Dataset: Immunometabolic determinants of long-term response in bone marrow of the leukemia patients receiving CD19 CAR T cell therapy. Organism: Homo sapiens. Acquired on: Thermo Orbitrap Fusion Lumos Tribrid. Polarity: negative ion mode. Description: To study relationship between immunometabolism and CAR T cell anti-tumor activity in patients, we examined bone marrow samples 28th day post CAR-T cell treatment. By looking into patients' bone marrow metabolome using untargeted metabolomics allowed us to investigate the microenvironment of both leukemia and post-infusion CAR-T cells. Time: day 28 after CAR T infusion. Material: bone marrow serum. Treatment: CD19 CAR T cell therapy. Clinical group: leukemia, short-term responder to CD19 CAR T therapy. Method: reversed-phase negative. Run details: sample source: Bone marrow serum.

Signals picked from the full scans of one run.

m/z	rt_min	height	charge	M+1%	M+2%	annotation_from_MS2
264.9914	8.42	3.4e6	1	7	-
392.0999	8.46	2.6e6	1	16	-
465.2497	8.46	1.4e6	1	29	-	C25H37O8-
296.9980	8.47	2.7e6	-	-	-
243.0332	8.49	1.2e7	1	10	5	C10H11O5S-
499.2914	8.50	1.4e6	-	-	-	C26H43O9-
497.2759	8.51	1.6e6	1	24	-	C26H41O9-
581.2409	8.52	3.1e6	1	39	-
509.2757	8.52	3.1e6	1	31	-	C27H41O9-
567.3498	8.59	1.5e6	-	-	-
540.3310	8.60	4.8e6	1	29	-
207.1026	8.60	1.4e6	-	-	-	C12H15O3-
528.2638	8.61	1.3e6	1	32	-
480.3098	8.62	1.4e6	-	-	-
493.2445	8.65	3.7e6	1	27	-	C26H37O9-
556.3256	8.66	1.1e7	1	28	6
240.9906	8.66	3.0e6	-	-	-
496.3047	8.66	2.5e6	1	28	-	C23H47NO8P-
291.0074	8.66	1.8e6	1	9	-
193.0870	8.66	1.4e6	-	-	-
243.1602	8.69	2.2e6	-	-	-
505.2082	8.69	2.1e6	-	-	-
256.9854	8.72	4.1e6	-	-	-
591.3194	8.74	2.9e6	1	33	-	C33H43N4O6-
283.0245	8.74	1.4e6	-	-	-
253.1445	8.75	2.0e6	-	-	-
209.1546	8.75	1.8e6	-	-	-
305.0035	8.75	1.3e6	-	-	-
241.0870	8.79	8.6e6	1	17	-
309.0747	8.79	2.3e6	-	-	-
323.0137	8.79	2.0e6	-	-	-
356.9988	8.79	1.7e6	-	-	-
320.9981	8.79	1.7e6	-	-	-
448.3071	8.83	7.5e7	1	30	5
516.2943	8.83	4.1e6	1	33	-
548.2320	8.83	1.7e6	1	44	-
314.9888	8.84	2.6e6	-	-	-
227.1289	8.86	2.8e6	-	-	-
274.9759	8.87	2.6e6	-	-	-
448.3071	8.94	3.5e7	1	29	4
516.2940	8.94	2.0e6	-	-	-
498.2897	8.94	1.5e6	1	32	-
236.1054	8.95	1.6e6	-	-	-
293.1760	8.96	4.7e6	1	19	-
207.1390	8.97	4.9e6	1	14	-
514.2844	8.97	3.3e6	1	31	-
257.1758	8.97	2.1e6	-	-	-
355.0198	8.98	1.9e6	-	-	-
247.0000	8.98	1.7e6	-	-	-
309.1015	9.00	7.9e6	1	13	4	C12H21O7S-
478.8650	9.00	1.4e6	-	-	-
267.1237	9.02	1.8e7	1	15	-	C14H19O5-
374.2449	9.02	5.1e6	1	24	-
223.1340	9.02	2.4e6	-	-	-
420.2509	9.02	2.4e6	-	-	-
321.1475	9.03	1.7e6	-	-	-
507.2237	9.04	9.8e6	1	27	-	C26H35O10-
341.0040	9.04	2.1e6	-	-	-
308.9981	9.04	1.8e6	-	-	-
376.2258	9.09	1.4e6	-	-	-	C18H35NO5P-
518.8598	9.12	3.7e6	-	-	-
518.0667	9.18	2.3e6	-	-	-
584.3575	9.21	1.8e6	1	30	-
355.0005	9.22	1.4e6	-	-	-
293.1760	9.25	2.0e6	-	-	-	C17H25O4-
194.0822	9.26	4.9e6	-	-	-
311.1689	9.31	2.0e6	-	-	-	C17H27O3S-
397.2233	9.34	1.6e6	-	-	-	C21H33O7-
391.2855	9.48	6.0e6	1	26	-	C24H39O4-
378.2414	9.51	2.1e6	1	24	-
498.2629	9.53	5.6e6	1	27	-	LPE 20:5, C25H42NO7P [M-H]-
474.2628	9.60	4.4e6	1	25	-	LPE 18:3, C23H42NO7P [M-H]-
512.2995	9.65	1.7e6	-	-	-
450.2628	9.69	5.4e6	1	21	-	LPE 16:1, C21H42NO7P [M-H]-
586.3156	9.72	1.2e7	1	31	6	LPC 20:5, C28H48NO7P [M+HCOO]-
526.2940	9.72	3.0e6	1	29	-	C27H45NO7P-
449.2549	9.74	3.2e6	-	-	-
239.0674	9.76	5.0e6	-	-	-	C10H11N2O5-
311.2231	9.77	2.5e6	-	-	-
476.2785	9.78	7.2e6	1	29	-	LPE 18:2, C23H44NO7P [M-H]-
429.3014	9.78	3.7e6	1	27	-
524.2783	9.80	3.1e7	1	29	5	LPE 22:6, C27H44NO7P [M-H]-
512.2994	9.80	1.9e7	1	27	6	LPC 14:0, C22H46NO7P [M+HCOO]-
452.2787	9.80	5.9e6	1	27	-
562.3152	9.82	1.0e7	1	32	7	LPC 18:3, C26H48NO7P [M+HCOO]-
502.2938	9.82	2.5e6	1	26	-	C25H45NO7P-
500.2785	9.86	7.2e7	1	28	5
568.2658	9.86	2.4e6	1	31	-
603.2030	9.86	1.4e6	-	-	-
233.1547	9.87	2.4e6	-	-	-
556.3257	9.87	1.5e6	1	24	-
476.2784	9.89	8.3e7	1	27	4	LPE 18:2, C23H44NO7P [M-H]-
544.2660	9.89	2.7e6	1	27	-
576.2038	9.89	1.9e6	1	32	61
579.2024	9.89	1.7e6	1	39	-
221.1547	9.91	1.4e6	-	-	-
453.3226	9.92	1.8e6	-	-	-
747.5665	9.93	2.6e6	-	-	-
742.5400	9.93	1.9e6	-	-	-
853.5789	9.93	1.5e6	-	-	-
803.5643	9.94	1.2e7	1	67	-
827.5642	9.94	6.3e6	-	-	-
830.5911	9.94	5.3e6	1	46	14	PC 36:2, C44H84NO8P [M+HCOO]-
850.5606	9.94	3.9e6	1	54	-	PC 38:6, C46H80NO8P [M+HCOO]-
526.2942	9.96	6.5e6	1	27	-	LPE 22:5, C27H46NO7P [M-H]-
538.3152	9.99	3.3e7	1	29	6
478.2940	9.99	9.2e6	1	24	-	C23H45NO7P-
802.5607	10.03	2.4e7	-	-	-	C42H80NO8P [M+HCOO]-
826.5608	10.03	1.3e7	-	-	-
805.5785	10.03	3.4e6	-	-	-
855.5949	10.03	1.5e6	-	-	-
552.3098	10.04	2.9e6	1	33	-	C29H47NO7P-
612.3312	10.05	1.4e7	1	35	8	LPC 22:6, C30H50NO7P [M+HCOO]-
828.5744	10.05	6.0e6	1	46	-
854.5909	10.09	3.0e6	-	-	-	PC 38:4, C46H84NO8P [M+HCOO]-
502.2942	10.10	9.1e6	1	29	-	LPE 20:3, C25H46NO7P [M-H]-
852.5748	10.10	3.1e6	-	-	-	PC 38:5, C46H82NO8P [M+HCOO]-
367.1584	10.10	1.5e6	1	17	-
526.2942	10.13	4.0e6	1	29	-	LPE 22:5, C27H46NO7P [M-H]-
588.3311	10.15	7.2e7	1	32	6	LPC 20:4, C28H50NO7P [M+HCOO]-
528.3097	10.15	1.7e7	1	28	4	C27H47NO7P-
656.3190	10.15	1.6e6	1	39	-	C30H52NNaO11P-
578.3023	10.15	1.4e6	1	33	34
736.2621	10.15	1.4e6	-	-	-
737.2616	10.15	1.3e6	1	66	25
452.2787	10.20	1.9e7	1	23	4	LPE 16:0, C21H44NO7P [M-H]-
250.1449	10.24	1.0e7	1	14	-
311.1689	10.24	1.9e6	-	-	-	C17H27O3S-
554.3023	10.28	2.0e6	1	30	33
564.3309	10.29	1.1e8	1	30	6
504.3098	10.29	2.9e7	1	28	5	C25H47NO7P-
1083.6638	10.29	3.1e6	1	61	23
713.2616	10.29	1.8e6	1	58	16
712.2623	10.29	1.5e6	-	-	-
632.3191	10.30	2.2e6	1	31	-	C28H52NNaO11P-
636.2619	10.30	1.5e6	1	42	-
526.3153	10.31	3.1e6	1	27	90
478.2941	10.35	2.4e7	1	25	4	LPE 18:1, C23H46NO7P [M-H]-
365.2696	10.35	2.8e6	-	-	-
614.3470	10.35	2.5e6	1	34	-	LPC 22:5, C30H52NO7P [M+HCOO]-
249.1496	10.39	1.8e6	-	-	-	C15H21O3-
436.2837	10.44	1.5e6	-	-	-	C21H43NO6P-
568.3621	10.47	1.2e7	1	31	6
508.3410	10.47	3.3e6	1	27	-	C25H51NO7P-
147.9212	10.47	1.5e6	-	-	-
309.1015	10.49	9.5e6	1	13	-	C12H21O7S-
298.9431	10.57	1.4e7	1	5	-
193.9267	10.65	1.4e6	-	-	-
544.9121	10.68	4.1e6	-	-	-
465.3588	10.69	1.7e6	1	29	-
590.3469	10.74	7.2e6	1	34	7	LPC 20:3, C28H52NO7P [M+HCOO]-
530.3255	10.74	1.7e6	1	32	-	C27H49NO7P-
391.2855	10.82	1.4e6	-	-	-
303.2331	10.92	1.4e6	-	-	-
540.3311	10.98	3.6e6	-	-	-
379.1581	11.03	6.4e6	1	25	-
411.3484	11.04	2.2e6	-	-	-
245.1030	11.04	1.9e6	-	-	-	C11H17O6-
134.8946	11.04	1.4e6	-	-	-
173.0455	11.07	4.6e6	-	-	-	C7H9O5-
143.0714	11.08	1.8e6	-	-	-
279.2328	11.10	4.3e6	1	20	-
429.1954	11.10	2.7e6	1	33	-
329.2487	11.10	1.9e6	-	-	-
375.2752	11.10	1.9e6	-	-	-
445.3328	11.15	9.9e6	1	30	-
367.2642	11.16	2.7e6	-	-	-
358.9948	11.22	1.8e6	-	-	-
537.4162	11.23	1.2e7	1	34	-
391.0012	11.23	2.3e6	-	-	-
182.9884	11.23	2.1e6	-	-	-	C3HF6O2-
467.3744	11.25	7.6e6	1	29	-	C28H51O5-
539.4317	11.26	5.6e6	1	31	-
573.4527	11.27	1.9e6	-	-	-
467.3744	11.36	4.8e6	1	27	-	C28H51O5-
116.9210	11.36	2.3e6	-	-	-
355.1582	11.37	8.3e6	1	22	-
539.4318	11.37	7.7e6	1	34	-	C32H59O6-
447.3484	11.37	3.1e6	1	33	-
245.1030	11.37	1.8e6	-	-	-
173.0455	11.38	4.5e6	-	-	-	C7H9O5-
134.8946	11.38	2.4e6	-	-	-
591.4636	11.38	2.1e6	1	45	-
431.0153	11.38	1.4e6	-	-	-
386.9894	11.38	1.4e6	-	-	-
463.0220	11.38	1.3e6	-	-	-
244.9082	11.39	2.6e6	-	-	-
246.9052	11.39	2.5e6	-	-	-
405.0171	11.39	2.4e6	-	-	-
433.0117	11.39	2.0e6	-	-	-
497.0245	11.39	1.8e6	-	-	-
469.0298	11.39	1.7e6	-	-	-
399.0083	11.39	1.5e6	-	-	-
291.0074	11.39	1.4e6	-	-	-
451.0394	11.39	1.4e6	-	-	-
367.0016	11.39	1.3e6	-	-	-
373.0104	11.40	2.1e6	-	-	-
401.0051	11.40	1.8e6	-	-	-
368.9984	11.40	1.6e6	-	-	-
447.0277	11.40	1.5e6	-	-	-
